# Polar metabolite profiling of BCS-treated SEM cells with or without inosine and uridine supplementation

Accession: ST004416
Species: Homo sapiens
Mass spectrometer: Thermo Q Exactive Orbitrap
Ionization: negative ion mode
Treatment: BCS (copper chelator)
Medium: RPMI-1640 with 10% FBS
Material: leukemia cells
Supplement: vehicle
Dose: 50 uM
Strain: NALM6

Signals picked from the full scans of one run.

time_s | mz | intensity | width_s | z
277 | 258.088 | 4.1e6 | 11 | -
277 | 352.981 | 3.0e6 | 80 | -
277 | 205.975 | 2.9e6 | 68 | -
278 | 124.988 | 3.6e6 | 38 | -
278 | 200.014 | 3.4e6 | 5 | -
278 | 206.991 | 3.3e6 | 13 | -
278 | 262.983 | 3.1e6 | 25 | -
278 | 154.998 | 2.5e6 | 8 | -
278 | 198.986 | 2.1e6 | 16 | -
279 | 229.987 | 2.8e8 | 97 | -
279 | 110.992 | 5.0e7 | 8 | -
279 | 231.990 | 3.0e7 | 95 | -
279 | 139.991 | 2.8e7 | 16 | -
279 | 257.967 | 2.3e7 | 97 | -
279 | 275.972 | 6.5e6 | 87 | -
279 | 261.974 | 5.5e6 | 23 | 1
279 | 201.002 | 5.2e6 | 88 | -
279 | 121.000 | 2.2e6 | 15 | -
285 | 130.089 | 8.7e6 | 17 | -
286 | 379.007 | 3.5e6 | 17 | -
286 | 137.106 | 1.9e6 | 17 | -
287 | 226.019 | 2.0e6 | 10 | -
288 | 258.008 | 2.2e6 | 5 | -
289 | 422.997 | 5.2e6 | 14 | -
294 | 147.031 | 2.5e6 | 18 | -
295 | 110.992 | 1.7e7 | 31 | -
296 | 106.997 | 2.1e6 | 22 | -
297 | 395.174 | 2.3e6 | 13 | -
300 | 129.021 | 4.5e6 | 24 | -
307 | 89.024 | 1.7e7 | 30 | -
307 | 122.992 | 1.4e7 | 16 | -
307 | 594.978 | 4.4e6 | 70 | -
307 | 153.993 | 3.7e6 | 39 | 1
308 | 140.983 | 5.9e6 | 27 | -
309 | 87.885 | 8.5e6 | 8 | -
312 | 87.997 | 2.5e6 | 47 | -
312 | 181.993 | 2.3e6 | 56 | -
320 | 151.982 | 2.8e6 | 42 | -
320 | 395.177 | 2.3e6 | 5 | -
322 | 153.994 | 3.2e6 | 35 | -
323 | 89.024 | 2.0e7 | 13 | -
323 | 87.885 | 7.4e6 | 9 | -
324 | 177.041 | 4.2e6 | 23 | -
326 | 143.000 | 2.9e6 | 6 | -
326 | 395.172 | 2.4e6 | 6 | 1
327 | 122.992 | 8.1e6 | 7 | -
330 | 89.024 | 2.0e7 | 13 | -
330 | 129.021 | 1.3e7 | 8 | -
330 | 112.990 | 3.6e6 | 7 | -
331 | 87.885 | 6.7e6 | 6 | -
332 | 289.037 | 3.8e6 | 23 | -
332 | 394.758 | 2.2e6 | 6 | -
337 | 99.009 | 9.1e6 | 22 | 1
337 | 233.031 | 8.3e6 | 32 | 1
337 | 112.989 | 7.5e6 | 14 | 1
337 | 83.014 | 2.0e6 | 21 | -
338 | 129.021 | 2.3e7 | 20 | 1
338 | 111.010 | 7.0e6 | 16 | 1
338 | 102.020 | 2.7e6 | 23 | -
339 | 173.010 | 1.8e7 | 23 | 1
339 | 143.000 | 1.3e7 | 13 | 1
339 | 362.993 | 2.6e6 | 52 | -
341 | 85.029 | 3.4e6 | 25 | -
341 | 145.016 | 2.9e6 | 25 | -
341 | 394.756 | 2.2e6 | 22 | -
342 | 89.024 | 1.7e7 | 12 | -
342 | 391.033 | 1.0e7 | 29 | 1
342 | 87.885 | 5.2e6 | 7 | -
342 | 409.043 | 4.7e6 | 27 | 1
342 | 390.037 | 2.7e6 | 29 | -
342 | 139.991 | 2.6e6 | 12 | -
342 | 347.026 | 2.1e6 | 16 | -
346 | 275.013 | 2.3e6 | 57 | -
349 | 116.073 | 2.0e6 | 24 | -
357 | 114.057 | 7.2e6 | 17 | -
359 | 128.037 | 6.4e6 | 16 | -
360 | 812.923 | 3.9e6 | 59 | -
363 | 87.885 | 3.7e6 | 10 | -
365 | 128.037 | 1.5e7 | 9 | -
365 | 89.024 | 9.2e6 | 18 | -
368 | 275.041 | 4.0e6 | 14 | 1
368 | 138.021 | 3.0e6 | 33 | -
369 | 75.009 | 5.2e6 | 10 | -
369 | 275.021 | 2.9e6 | 12 | -
369 | 172.026 | 2.7e6 | 15 | -
371 | 143.000 | 3.8e6 | 13 | -
372 | 128.037 | 1.2e7 | 8 | -
372 | 105.020 | 5.1e6 | 5 | -
374 | 586.992 | 1.1e7 | 22 | 1
374 | 364.991 | 4.8e6 | 13 | 1
375 | 101.025 | 2.7e6 | 67 | -
376 | 461.074 | 3.7e6 | 24 | 1
377 | 391.033 | 2.4e7 | 17 | 1
377 | 390.037 | 6.6e6 | 17 | -
377 | 75.009 | 5.2e6 | 5 | -
377 | 99.009 | 3.7e6 | 13 | 1
377 | 115.005 | 1.9e6 | 15 | -
378 | 129.021 | 3.3e7 | 29 | 1
378 | 105.020 | 1.9e7 | 12 | 1
378 | 383.047 | 1.4e7 | 15 | 1
378 | 171.031 | 7.6e6 | 23 | 1
378 | 180.068 | 3.7e6 | 14 | 1
378 | 303.036 | 2.2e6 | 31 | -
379 | 191.021 | 5.2e7 | 21 | 1
379 | 261.061 | 4.0e7 | 21 | 1
379 | 305.032 | 1.1e7 | 16 | 1
379 | 219.032 | 3.6e6 | 13 | 1
379 | 304.036 | 3.0e6 | 16 | -
379 | 85.029 | 2.8e6 | 33 | 1
379 | 190.095 | 2.2e6 | 15 | -
383 | 406.043 | 4.4e6 | 22 | -
384 | 206.031 | 5.3e6 | 22 | -
384 | 323.062 | 4.6e6 | 39 | 1
385 | 138.987 | 6.5e6 | 6 | -
393 | 409.043 | 2.9e6 | 37 | 1
394 | 89.024 | 3.3e6 | 12 | -
395 | 130.016 | 8.1e6 | 29 | 1
402 | 395.063 | 2.1e6 | 9 | 1
402 | 87.009 | 2.0e6 | 17 | -
406 | 103.004 | 1.5e7 | 5 | -
407 | 195.052 | 9.8e6 | 18 | 1
407 | 339.074 | 4.6e6 | 13 | 1
407 | 367.069 | 4.2e6 | 14 | 1
407 | 245.043 | 4.1e6 | 15 | 1
408 | 136.034 | 5.7e6 | 5 | -
409 | 89.024 | 2.9e6 | 37 | -
411 | 308.066 | 2.1e6 | 16 | -
412 | 165.041 | 2.9e7 | 17 | 1
412 | 309.063 | 8.6e6 | 15 | 1
412 | 337.058 | 8.0e6 | 23 | 1
412 | 211.002 | 3.2e6 | 15 | -
413 | 279.053 | 6.2e7 | 18 | 1
413 | 316.991 | 5.3e6 | 16 | 1
413 | 336.061 | 2.2e6 | 22 | -
414 | 278.056 | 1.5e7 | 18 | -
414 | 320.998 | 4.2e6 | 16 | 1
415 | 135.031 | 2.3e8 | 17 | 1
415 | 103.004 | 6.2e7 | 8 | -
415 | 75.009 | 2.5e6 | 8 | -
415 | 263.058 | 1.9e6 | 25 | -
416 | 163.026 | 2.3e8 | 20 | 1
416 | 307.048 | 9.4e7 | 23 | 1
416 | 306.052 | 2.4e7 | 23 | -
416 | 327.057 | 7.3e6 | 14 | 1
416 | 355.052 | 3.4e6 | 25 | -
416 | 341.018 | 2.4e6 | 17 | 1
417 | 337.048 | 2.1e6 | 21 | 1
417 | 369.013 | 2.0e6 | 17 | -
419 | 173.010 | 1.3e7 | 28 | 1
419 | 104.007 | 2.1e6 | 18 | -
421 | 136.035 | 8.4e6 | 10 | -
422 | 334.047 | 1.9e7 | 28 | -
422 | 174.042 | 5.7e6 | 32 | 1
426 | 335.043 | 7.7e7 | 29 | 1
427 | 88.040 | 2.6e6 | 30 | -
427 | 87.009 | 2.2e6 | 7 | -
428 | 181.073 | 5.5e6 | 17 | -
429 | 190.037 | 1.3e7 | 29 | 1
431 | 365.993 | 1.2e7 | 23 | 1
432 | 94.981 | 3.0e6 | 64 | -
432 | 99.009 | 1.9e6 | 28 | 1
434 | 309.046 | 7.6e6 | 31 | 1
434 | 353.053 | 2.0e6 | 60 | -
435 | 115.005 | 5.1e6 | 7 | -
435 | 144.008 | 2.2e6 | 31 | -
438 | 381.048 | 2.9e6 | 28 | -
438 | 351.038 | 2.4e6 | 17 | -
441 | 362.041 | 2.2e6 | 32 | -
441 | 317.032 | 2.1e6 | 23 | 1
443 | 99.009 | 2.5e6 | 10 | -
444 | 363.038 | 9.1e6 | 32 | 1
445 | 345.027 | 2.2e6 | 23 | -
451 | 87.009 | 7.6e6 | 5 | -
452 | 291.036 | 1.5e7 | 14 | 1
452 | 129.021 | 1.5e7 | 22 | -
452 | 96.970 | 4.5e6 | 11 | -
452 | 292.072 | 4.4e6 | 18 | 1
453 | 145.015 | 8.4e8 | 21 | 1
453 | 319.048 | 2.4e6 | 44 | -
453 | 664.119 | 1.9e6 | 14 | 1
454 | 180.992 | 8.1e6 | 17 | -
454 | 337.041 | 4.9e6 | 23 | 1
454 | 242.080 | 3.8e6 | 20 | -
455 | 145.020 | 3.4e6 | 23 | -
457 | 214.997 | 3.9e6 | 17 | -
457 | 182.989 | 2.9e6 | 17 | -
457 | 145.061 | 2.2e6 | 10 | -
457 | 145.023 | 2.2e6 | 21 | -
457 | 175.016 | 2.1e6 | 17 | -
458 | 115.005 | 2.8e7 | 23 | 1
458 | 71.014 | 4.1e6 | 21 | -
458 | 231.051 | 3.7e6 | 13 | 1
459 | 383.047 | 2.1e6 | 15 | -
459 | 145.063 | 2.1e6 | 7 | -
460 | 129.021 | 2.4e7 | 16 | -
460 | 365.053 | 1.1e7 | 16 | -
460 | 99.009 | 6.1e6 | 15 | -
460 | 311.062 | 4.0e6 | 13 | 1
460 | 323.062 | 3.6e6 | 21 | -
460 | 161.010 | 3.0e6 | 23 | -
